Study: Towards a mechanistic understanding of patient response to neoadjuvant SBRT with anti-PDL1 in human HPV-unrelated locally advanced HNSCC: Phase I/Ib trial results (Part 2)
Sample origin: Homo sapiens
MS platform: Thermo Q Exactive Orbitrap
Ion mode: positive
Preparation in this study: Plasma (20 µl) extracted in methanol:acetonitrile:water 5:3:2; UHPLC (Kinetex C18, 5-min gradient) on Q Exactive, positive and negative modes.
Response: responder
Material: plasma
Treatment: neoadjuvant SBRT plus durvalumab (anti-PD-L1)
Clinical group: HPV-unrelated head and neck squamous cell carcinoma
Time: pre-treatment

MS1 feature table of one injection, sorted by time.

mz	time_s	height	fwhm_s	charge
197.992	103	3.7e4	36	-
199.988	103	4.4e5	42	-
145.979	103	4.1e5	1	-
150.128	103	3.8e5	2	-
126.091	103	2.0e5	2	-
170.045	103	1.9e5	2	-
178.991	103	1.9e5	7	-
147.977	103	1.9e5	2	-
111.984	103	1.6e5	9	-
165.983	103	1.3e5	3	-
228.007	103	1.2e5	8	-
98.014	103	1.2e5	6	-
152.995	103	1.1e5	7	-
155.994	103	6.6e4	5	-
331.915	103	4.7e4	7	-
94.065	103	4.4e4	11	-
291.975	103	4.3e4	7	-
228.232	103	3.8e4	29	-
170.060	104	3.7e5	1	-
130.065	104	3.3e5	2	-
178.134	104	3.2e5	1	-
201.008	104	3.0e5	7	-
256.175	104	1.7e5	1	-
258.090	104	1.6e5	1	-
150.996	104	1.4e5	3	-
349.007	104	1.2e5	6	-
136.112	104	9.7e4	4	-
224.011	104	9.4e4	3	-
182.962	104	8.5e4	9	-
100.112	104	6.7e4	2	-
224.988	104	6.6e4	3	-
219.976	104	6.2e4	4	-
99.014	104	6.1e4	5	-
171.149	104	4.3e5	59	1
195.113	104	3.9e5	1	-
283.175	104	3.1e5	1	-
215.983	104	3.0e5	4	-
218.978	104	3.0e5	3	-
261.144	104	2.6e5	1	-
81.053	104	2.4e5	9	-
182.069	104	2.4e5	1	-
107.070	104	2.2e5	62	-
74.096	104	2.2e5	6	-
283.013	104	2.2e5	2	-
151.096	104	2.1e5	6	-
143.981	104	2.0e5	7	-
242.034	104	1.9e5	5	-
180.159	104	1.8e5	2	-
181.988	104	1.8e5	4	-
217.979	104	1.8e5	4	-
301.140	104	1.7e5	2	-
89.060	104	1.7e5	8	-
143.073	104	1.6e5	1	-
88.112	104	1.6e5	8	-
324.216	104	1.6e5	3	-
794.841	104	1.5e5	2	-
213.983	104	1.4e5	3	-
231.120	104	1.3e5	1	-
69.045	104	1.2e5	6	-
188.978	104	9.7e4	10	-
203.091	104	8.6e4	1	-
122.547	104	8.4e4	3	-
169.122	104	7.8e4	3	-
215.128	104	7.6e4	31	-
112.518	104	7.5e4	5	-
183.102	104	7.2e4	4	-
125.529	104	6.8e4	3	-
182.012	104	6.3e4	2	-
199.999	104	5.5e4	3	-
151.112	104	5.3e4	39	-
242.011	104	4.4e5	2	-
246.006	104	3.9e5	2	-
287.032	104	2.8e5	1	-
192.105	104	2.3e5	1	-
224.128	104	1.9e5	1	-
217.107	104	1.9e5	60	-
287.008	104	1.5e5	2	-
283.037	104	1.1e5	1	-
191.029	104	1.1e5	1	-
259.013	104	9.9e4	2	-
115.075	104	9.8e4	6	-
151.075	104	9.7e4	2	-
143.107	104	9.5e4	3	-
155.107	104	8.3e4	9	-
108.023	104	7.6e4	4	-
157.994	104	7.6e4	4	-
95.085	104	7.4e4	23	-
70.492	104	6.1e4	3	-
99.080	104	4.7e4	2	-
133.530	104	4.5e4	5	-
236.998	104	4.2e4	2	-
91.507	104	3.6e4	3	-
247.144	105	3.8e5	1	-
158.118	105	2.0e5	2	-
390.139	105	1.3e5	2	-
199.096	105	8.0e4	2	-
156.102	105	6.5e4	2	-
125.096	105	5.2e4	8	-
137.060	105	4.7e4	3	-
432.280	105	4.0e5	1	-
388.123	105	2.2e5	2	-
112.519	105	1.9e5	4	-
167.107	105	1.2e5	3	-
124.956	105	9.4e4	4	-
177.055	105	9.2e4	2	-
182.022	105	7.7e4	3	-
173.081	105	5.8e4	6	-
165.091	105	4.5e4	2	-
130.159	105	4.4e5	2	-
486.864	105	4.0e5	1	-
300.101	105	2.5e5	1	-
196.017	105	1.3e5	3	-
160.983	105	8.9e4	4	-
114.017	105	8.8e4	5	-
98.096	105	5.9e4	3	-
200.018	105	5.3e4	3	-
737.730	106	4.3e5	1	-
737.619	106	4.2e5	1	-
664.158	106	2.1e5	2	-
663.858	106	1.9e5	2	-
213.112	106	8.1e4	1	-
130.050	106	3.8e5	1	-
430.091	106	2.1e5	2	-
197.128	106	1.5e5	2	-
738.065	106	1.2e5	3	-
780.823	106	4.2e5	1	-
328.232	106	3.5e5	2	-
780.969	106	3.5e5	1	-
906.791	106	2.3e5	2	-
759.912	106	2.0e5	2	-
171.138	107	3.1e5	2	-
243.063	107	2.7e5	1	-
299.045	107	2.4e5	2	-
141.091	107	2.1e5	3	-
739.838	107	2.0e5	2	-
85.078	107	1.7e5	7	-
123.080	107	1.6e5	7	-
851.842	107	1.4e5	4	-
298.001	107	1.2e5	2	-
463.125	107	4.4e5	1	-
467.121	107	3.9e5	1	-
300.029	107	3.5e5	2	-
211.115	107	2.7e5	2	-
969.236	107	2.5e5	2	-
589.792	107	2.0e5	3	-
878.365	107	1.9e5	2	-
803.392	107	2.3e5	2	-
185.165	107	2.0e5	2	-
249.070	107	1.1e5	2	-
851.899	108	2.2e5	2	-
237.169	108	2.2e5	1	-
312.064	108	2.1e5	1	-
167.070	108	1.7e5	2	-
225.088	108	4.3e5	1	-
257.149	108	3.8e5	1	-
102.034	108	3.7e5	4	-
281.195	108	3.1e5	1	-
430.170	108	3.1e5	2	-
416.191	108	2.9e5	2	-
112.519	108	2.6e5	1	-
257.167	108	2.2e5	2	-
93.037	108	1.0e5	3	-
108.023	108	9.4e4	6	-
171.100	108	8.5e4	6	-
342.248	108	3.5e5	1	-
386.274	108	3.1e5	2	-
137.987	108	1.2e5	3	-
259.153	108	1.1e5	1	-
90.526	108	8.8e4	2	-
116.070	108	8.5e4	7	-
169.977	108	8.3e4	2	-
201.112	109	2.8e5	2	-
430.300	109	2.3e5	1	-
241.104	109	1.5e5	2	-
161.096	109	1.5e5	1	-
88.076	109	1.2e5	5	-
204.123	109	1.2e5	1	-
151.075	109	9.1e4	3	-
201.008	109	8.2e4	2	-
166.991	109	7.7e4	2	-
227.010	109	4.2e5	3	-
332.243	109	3.6e5	1	-
172.133	109	3.3e5	2	-
207.101	109	2.9e5	2	-
213.983	109	2.4e5	3	-
228.007	109	2.2e5	3	-
143.981	109	2.1e5	4	-
178.991	109	2.0e5	4	-
167.013	109	1.9e5	3	-
138.995	109	1.9e5	3	-
200.012	109	1.8e5	7	-
195.101	109	1.6e5	3	-
150.996	109	1.6e5	4	-
177.952	109	1.6e5	2	-
636.758	109	1.5e5	4	-
69.045	109	1.5e5	3	-
160.984	109	1.5e5	4	-
632.806	109	1.4e5	4	-
227.175	109	1.4e5	3	-
142.991	109	1.3e5	2	-
141.959	109	1.3e5	3	-
123.040	109	1.2e5	3	-
199.988	109	1.2e5	4	-
151.035	109	1.1e5	3	-
165.091	109	1.1e5	3	-
86.060	109	9.7e4	5	-
178.949	109	9.6e4	2	-
188.978	109	9.3e4	2	-
151.096	109	9.2e4	4	-
237.019	109	8.9e4	3	-
209.201	109	8.7e4	1	-
184.018	109	8.7e4	2	-
132.957	109	8.6e4	2	-
122.096	109	8.3e4	9	-
125.972	109	7.4e4	1	-
116.107	109	5.6e4	1	-
284.206	109	3.9e5	2	-
153.993	109	3.1e5	4	-
110.522	109	2.4e5	5	-
186.221	109	2.4e5	1	-
94.045	109	2.3e5	8	-
299.148	109	1.5e5	2	-
139.018	109	1.5e5	6	-
88.112	109	1.4e5	8	-
182.022	109	1.4e5	3	-
224.011	109	1.3e5	3	-
100.513	109	1.1e5	3	-
182.012	109	1.1e5	3	-
289.980	109	5.9e4	1	-
273.169	110	4.4e5	2	-
218.978	110	2.8e5	3	-
196.017	110	2.8e5	4	-
185.115	110	2.8e5	2	-
190.979	110	2.8e5	4	-
312.216	110	2.8e5	2	-
91.505	110	2.5e5	5	-
398.326	110	2.2e5	1	-
207.017	110	2.2e5	10	-
109.022	110	2.0e5	3	-
181.988	110	2.0e5	3	-
176.953	110	1.8e5	3	-
172.975	110	1.5e5	3	-
614.776	110	1.4e5	5	-
98.961	110	1.4e5	3	-
313.162	110	1.3e5	2	-
124.956	110	1.2e5	3	-
116.524	110	1.2e5	4	-
291.179	110	1.2e5	2	-
210.128	110	1.2e5	6	-
123.055	110	6.3e4	2	-
198.017	110	4.0e5	4	-
217.979	110	3.8e5	3	-
172.956	110	3.0e5	3	-
89.507	110	2.6e5	7	-
124.087	110	2.6e5	5	-
659.834	110	2.6e5	2	-
271.165	110	2.4e5	2	-
302.232	110	2.3e5	1	-
181.086	110	2.2e5	2	-
464.191	110	2.1e5	2	-
132.035	110	2.0e5	2	-
192.976	110	1.6e5	3	-
183.102	110	1.6e5	4	-
560.306	110	1.6e5	1	-
259.117	110	1.6e5	2	-
200.070	110	1.5e5	2	-
137.096	110	1.3e5	3	-
219.976	110	1.2e5	2	-
130.522	110	1.2e5	3	-
113.071	110	1.2e5	5	-
194.975	110	1.2e5	2	-
295.211	110	9.6e4	2	-
349.007	110	8.7e4	2	-
164.136	110	7.5e4	2	-
122.547	110	7.1e4	2	-
195.122	110	6.2e4	3	-
311.146	110	5.5e4	1	-
143.070	110	5.0e4	2	-
251.185	110	1.7e5	2	-
69.069	110	1.7e5	2	-
400.290	110	1.3e5	2	-
356.264	110	1.3e5	2	-
133.033	110	8.5e4	2	-
193.122	110	8.3e4	4	-
95.085	110	6.6e4	4	-
225.112	111	2.0e5	2	-
326.032	111	1.6e5	1	-
482.323	111	1.5e5	8	-
81.070	111	1.3e5	4	-
497.050	111	1.3e5	1	-
303.101	111	1.1e5	2	-
334.185	111	1.1e5	3	-
90.055	111	7.3e4	4	-
532.368	111	7.3e4	1	-
194.154	111	7.1e4	3	-
473.318	111	5.6e4	1	-
186.558	111	3.9e5	2	2
185.059	111	3.8e5	2	-
186.059	111	3.7e5	2	-
287.033	111	2.3e5	2	-
299.127	111	2.1e5	2	-
85.065	111	2.1e5	3	-
335.078	111	2.0e5	2	-
166.045	111	2.0e5	2	-
277.102	111	1.9e5	2	-
246.006	111	1.5e5	2	-
336.077	111	1.5e5	2	-
214.143	111	1.4e5	2	-
337.077	111	1.2e5	2	-
290.055	111	1.1e5	2	-
102.066	111	1.1e5	8	-
327.076	111	1.0e5	2	-
323.034	111	9.7e4	2	-
327.086	111	8.9e4	2	-
102.509	111	8.2e4	5	-
115.074	111	6.4e4	4	-
514.185	111	4.2e5	1	1
482.296	111	4.2e5	1	-
513.247	111	4.0e5	2	1
142.086	111	3.6e5	2	-
169.122	111	3.3e5	2	-
520.340	111	3.2e5	9	-
527.182	111	2.6e5	1	-
518.194	111	2.4e5	1	-
133.101	111	2.2e5	2	-
245.009	111	2.2e5	2	-
557.165	111	2.1e5	1	-
146.117	111	1.8e5	1	-
526.183	111	1.7e5	1	-
578.139	111	1.6e5	2	-
170.081	111	1.6e5	1	-
525.183	111	1.6e5	1	-
205.143	111	1.6e5	2	-
150.128	111	1.4e5	9	-
252.112	111	1.4e5	1	-
489.227	111	1.4e5	1	-
177.054	111	1.3e5	2	-
96.081	111	1.3e5	1	-
135.080	111	1.3e5	4	-
380.255	111	1.3e5	7	-
358.258	111	1.2e5	1	-
123.117	111	1.2e5	1	-
586.232	111	1.1e5	2	-
118.065	111	1.1e5	6	-
503.215	111	1.0e5	1	-
273.092	111	9.3e4	1	-
338.075	111	8.8e4	1	-
136.112	111	7.4e4	2	-
125.096	111	7.3e4	4	-
222.170	111	7.2e4	1	-
244.011	112	2.9e5	2	-
164.546	112	1.8e5	2	-
242.011	112	1.8e5	2	-
92.049	112	1.5e5	1	-
286.035	112	1.2e5	2	-
120.025	112	1.2e5	6	-
103.050	112	1.1e5	8	-
546.354	112	1.0e5	4	-
247.166	112	8.2e4	5	-
102.055	112	7.2e4	3	-
112.076	112	6.4e4	2	-
378.212	112	4.1e5	2	-
205.107	112	2.7e5	2	-
95.060	112	1.9e5	6	-
391.698	112	1.6e5	1	-
542.109	112	1.5e5	2	-
750.452	112	1.5e5	2	1
267.120	112	1.3e5	1	-
135.117	112	8.0e4	6	-
145.122	112	6.7e4	5	-
98.096	112	6.2e4	5	-
83.082	112	6.0e4	7	-
83.040	112	4.9e4	3	-
508.172	112	4.0e5	2	1
328.248	112	4.0e5	2	-
81.045	112	2.8e5	9	-
160.087	112	2.7e5	2	-
209.117	112	2.6e5	3	-
315.143	112	2.5e5	2	-
371.110	112	2.5e5	2	-
392.698	112	2.3e5	2	-
393.198	112	2.2e5	1	-
109.022	112	1.7e5	2	-
110.522	112	1.7e5	4	-
543.107	112	1.6e5	1	-
367.209	112	1.5e5	3	-
199.169	112	1.5e5	3	-
188.082	112	1.2e5	2	-
345.227	112	1.2e5	4	-
318.051	112	1.0e5	1	-
127.112	112	9.7e4	6	-
98.047	112	7.7e4	2	-
149.096	112	7.0e4	3	-
157.994	112	6.4e4	5	-
184.068	112	5.2e4	3	-
299.117	113	4.0e5	2	-
217.033	113	3.7e5	2	-
190.097	113	3.3e5	2	-
140.011	113	2.8e5	2	-
218.024	113	2.2e5	1	-
